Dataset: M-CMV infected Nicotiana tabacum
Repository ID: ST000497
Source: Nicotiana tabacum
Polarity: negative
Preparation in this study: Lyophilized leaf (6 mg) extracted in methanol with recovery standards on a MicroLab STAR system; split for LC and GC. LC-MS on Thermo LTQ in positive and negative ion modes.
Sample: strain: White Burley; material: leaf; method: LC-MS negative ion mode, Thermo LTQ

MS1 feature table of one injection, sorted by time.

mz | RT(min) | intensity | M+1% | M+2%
191.0 | 0.56 | 2.9e5 | 6 | -
173.0 | 0.56 | 2.5e4 | 7 | 3
288.9 | 0.59 | 1.9e4 | - | -
95.2 | 0.59 | 9.5e3 | - | -
203.1 | 0.59 | 7.5e3 | - | -
132.9 | 0.59 | 2.4e6 | 4 | -
194.8 | 0.59 | 2.2e5 | 3 | 10
117.1 | 0.59 | 1.2e5 | 5 | -
275.1 | 0.59 | 7.1e4 | 8 | -
145.0 | 0.59 | 7.1e4 | - | -
230.9 | 0.59 | 6.4e4 | - | -
115.1 | 0.59 | 6.4e4 | - | -
103.0 | 0.59 | 5.1e4 | - | -
266.8 | 0.59 | 3.9e4 | - | -
259.0 | 0.59 | 2.4e4 | - | -
274.1 | 0.59 | 2.2e4 | - | -
357.0 | 0.59 | 1.7e4 | 10 | -
305.0 | 0.59 | 1.1e4 | - | -
292.8 | 0.59 | 1.1e4 | - | -
392.9 | 0.59 | 5.8e3 | - | -
207.0 | 0.60 | 1.2e4 | 11 | -
243.9 | 0.61 | 1.9e4 | - | -
191.0 | 0.61 | 4.2e5 | 7 | 3
146.0 | 0.61 | 3.1e5 | 10 | 1
132.1 | 0.61 | 1.9e5 | - | -
307.0 | 0.61 | 2.2e4 | 32 | 20
333.1 | 0.61 | 1.8e4 | 24 | 25
342.9 | 0.61 | 1.3e4 | - | -
277.1 | 0.61 | 1.2e4 | - | -
419.0 | 0.61 | 1.2e4 | 27 | -
273.0 | 0.61 | 9.6e3 | - | -
135.0 | 0.62 | 3.0e5 | 8 | 2
97.0 | 0.62 | 2.8e5 | 2 | -
209.0 | 0.62 | 1.5e5 | - | -
98.9 | 0.62 | 9.1e4 | - | -
81.0 | 0.62 | 3.2e4 | - | -
105.1 | 0.62 | 2.7e4 | - | -
175.0 | 0.62 | 2.5e4 | - | -
254.0 | 0.62 | 2.3e4 | - | -
198.0 | 0.62 | 1.9e4 | - | -
383.0 | 0.62 | 1.4e4 | 29 | -
327.0 | 0.62 | 1.3e4 | 20 | -
129.1 | 0.62 | 1.1e4 | - | -
252.9 | 0.62 | 1.0e4 | - | -
271.0 | 0.62 | 1.0e4 | - | -
325.0 | 0.62 | 9.7e3 | - | -
182.0 | 0.62 | 9.1e3 | - | -
171.0 | 0.62 | 8.3e3 | - | -
83.0 | 0.62 | 8.0e3 | - | -
279.1 | 0.62 | 7.7e3 | - | -
201.1 | 0.62 | 7.6e3 | - | -
345.0 | 0.62 | 7.6e3 | - | -
269.0 | 0.62 | 6.8e3 | - | -
385.0 | 0.62 | 6.3e3 | - | -
167.0 | 0.63 | 1.6e4 | - | -
125.0 | 0.64 | 2.0e5 | 2 | 1
210.0 | 0.64 | 7.1e4 | 20 | 19
194.0 | 0.64 | 1.5e4 | - | -
137.9 | 0.64 | 1.2e4 | - | -
226.0 | 0.64 | 9.3e3 | - | -
120.1 | 0.64 | 6.8e3 | - | -
238.9 | 0.64 | 5.8e3 | - | -
131.0 | 0.64 | 6.6e4 | - | -
108.1 | 0.64 | 1.4e4 | - | -
236.0 | 0.64 | 1.1e4 | - | -
465.0 | 0.64 | 7.9e3 | - | -
236.9 | 0.64 | 7.3e3 | - | -
337.9 | 0.64 | 6.0e3 | - | -
163.0 | 0.65 | 3.2e5 | 4 | 10
162.0 | 0.65 | 1.0e5 | - | -
263.8 | 0.65 | 4.7e4 | 20 | 21
262.9 | 0.65 | 3.6e4 | - | -
465.8 | 0.65 | 2.6e4 | 12 | -
364.8 | 0.65 | 2.6e4 | - | -
261.9 | 0.65 | 2.5e4 | - | -
566.7 | 0.65 | 1.5e4 | - | -
362.7 | 0.65 | 1.1e4 | - | -
467.8 | 0.65 | 8.4e3 | - | -
667.7 | 0.65 | 8.1e3 | 33 | -
565.6 | 0.65 | 6.6e3 | - | -
124.0 | 0.66 | 2.6e5 | - | -
246.1 | 0.66 | 2.7e4 | 23 | -
208.1 | 0.66 | 2.5e4 | - | -
362.1 | 0.66 | 7.3e3 | - | -
346.9 | 0.66 | 7.2e3 | - | -
548.9 | 0.66 | 5.9e3 | - | -
245.0 | 0.67 | 2.1e4 | - | -
145.0 | 0.67 | 2.7e5 | - | -
249.1 | 0.67 | 1.7e5 | 9 | 4
118.1 | 0.67 | 3.7e4 | - | -
318.2 | 0.67 | 3.3e4 | 19 | 8
331.3 | 0.67 | 3.0e4 | - | -
248.2 | 0.67 | 2.8e4 | - | -
329.2 | 0.67 | 2.5e4 | 16 | -
315.1 | 0.67 | 1.4e4 | 30 | -
369.1 | 0.67 | 1.1e4 | - | -
287.0 | 0.67 | 9.3e3 | 33 | 21
557.0 | 0.67 | 7.7e3 | 36 | 29
513.1 | 0.67 | 7.7e3 | 33 | -
285.1 | 0.67 | 7.6e3 | - | -
291.0 | 0.67 | 6.9e3 | - | -
378.0 | 0.67 | 6.4e3 | - | -
317.2 | 0.67 | 6.3e3 | - | -
356.1 | 0.67 | 6.1e3 | - | -
268.1 | 0.67 | 6.1e3 | - | -
186.1 | 0.68 | 4.6e5 | 9 | 3
332.1 | 0.68 | 1.6e5 | 14 | 5
185.2 | 0.68 | 1.6e5 | - | -
191.0 | 0.68 | 1.2e5 | 7 | 3
373.1 | 0.68 | 7.6e4 | 24 | 9
232.1 | 0.68 | 4.4e4 | 20 | 5
184.2 | 0.68 | 3.7e4 | - | -
222.1 | 0.68 | 3.7e4 | - | -
325.1 | 0.68 | 3.6e4 | - | -
372.2 | 0.68 | 2.9e4 | - | -
370.0 | 0.68 | 2.3e4 | 36 | -
167.2 | 0.68 | 1.9e4 | - | -
224.1 | 0.68 | 1.7e4 | - | -
149.1 | 0.68 | 1.7e4 | - | -
286.0 | 0.68 | 1.6e4 | - | -
105.1 | 0.68 | 1.5e4 | - | -
411.1 | 0.68 | 1.5e4 | 20 | 19
305.2 | 0.68 | 1.2e4 | 27 | -
410.2 | 0.68 | 1.1e4 | - | -
117.1 | 0.68 | 9.5e3 | - | -
168.2 | 0.68 | 9.4e3 | - | -
404.1 | 0.68 | 8.6e3 | - | -
311.1 | 0.68 | 8.0e3 | - | -
381.2 | 0.68 | 7.7e3 | 34 | -
363.2 | 0.68 | 7.5e3 | - | -
166.1 | 0.68 | 6.7e3 | - | -
221.1 | 0.68 | 6.6e3 | - | -
104.1 | 0.68 | 6.3e3 | - | -
183.2 | 0.68 | 6.2e3 | - | -
354.1 | 0.68 | 5.9e3 | - | -
179.1 | 0.69 | 2.4e5 | 7 | 3
133.0 | 0.69 | 3.2e4 | 13 | -
366.1 | 0.69 | 3.2e4 | 32 | -
157.1 | 0.69 | 1.9e4 | - | -
365.3 | 0.69 | 1.6e4 | - | -
215.1 | 0.69 | 1.5e4 | - | -
341.2 | 0.69 | 1.3e4 | - | -
360.1 | 0.69 | 1.2e4 | 29 | -
119.1 | 0.69 | 1.1e4 | - | -
359.1 | 0.69 | 8.0e3 | - | -
173.2 | 0.69 | 2.5e4 | 18 | -
89.1 | 0.69 | 1.8e4 | - | -
225.1 | 0.69 | 1.4e4 | - | -
143.1 | 0.69 | 8.2e3 | - | -
102.1 | 0.69 | 7.0e3 | - | -
217.1 | 0.69 | 5.8e3 | - | -
242.1 | 0.70 | 4.7e4 | 11 | -
87.0 | 0.70 | 2.5e4 | - | -
129.0 | 0.70 | 9.9e3 | - | -
279.0 | 0.70 | 9.6e3 | - | -
88.1 | 0.70 | 8.2e3 | - | -
175.1 | 0.71 | 1.3e4 | - | -
128.1 | 0.71 | 1.2e4 | - | -
121.1 | 0.71 | 7.1e3 | - | -
364.1 | 0.72 | 1.7e4 | - | -
103.1 | 0.72 | 7.2e3 | - | -
368.1 | 0.72 | 7.0e3 | - | -
154.1 | 0.72 | 1.9e4 | 14 | -
91.0 | 0.73 | 3.7e4 | - | -
260.8 | 0.73 | 1.6e4 | - | -
355.1 | 0.73 | 7.5e3 | - | -
137.0 | 0.73 | 6.2e3 | - | -
260.2 | 0.74 | 5.8e3 | - | -
160.9 | 0.75 | 8.6e4 | - | -
114.0 | 0.75 | 1.3e4 | - | -
259.0 | 0.75 | 6.9e3 | - | -
415.2 | 0.76 | 2.5e4 | 23 | 9
453.2 | 0.76 | 6.9e3 | 32 | 20
253.1 | 0.76 | 1.2e4 | - | -
158.1 | 0.78 | 1.3e4 | - | -
284.1 | 0.78 | 7.7e3 | - | -
200.9 | 0.78 | 6.0e3 | - | -
222.7 | 0.79 | 1.8e4 | - | -
188.1 | 0.80 | 1.9e4 | - | -
173.1 | 0.80 | 1.8e4 | - | -
341.2 | 0.83 | 2.6e5 | 14 | 3
404.1 | 0.83 | 3.0e4 | 13 | -
363.1 | 0.83 | 1.8e4 | 32 | 20
683.1 | 0.83 | 1.8e4 | 25 | 7
422.8 | 0.83 | 1.7e4 | 21 | 25
387.1 | 0.83 | 1.6e4 | 30 | -
721.2 | 0.83 | 9.9e3 | - | -
440.7 | 0.83 | 9.5e3 | 17 | -
379.1 | 0.83 | 7.8e3 | - | -
116.1 | 0.87 | 2.5e4 | - | -
174.1 | 0.88 | 5.9e3 | - | -
260.0 | 0.89 | 7.9e3 | - | -
329.1 | 0.94 | 8.3e3 | 14 | -
395.1 | 1.01 | 9.1e3 | 16 | 7
197.1 | 1.01 | 8.1e3 | - | -
151.1 | 1.07 | 3.8e5 | 6 | 4
208.9 | 1.07 | 1.5e4 | 19 | 20
343.0 | 1.07 | 9.8e3 | 29 | 22
148.1 | 1.08 | 7.5e3 | - | -
268.8 | 1.08 | 7.0e3 | 11 | -
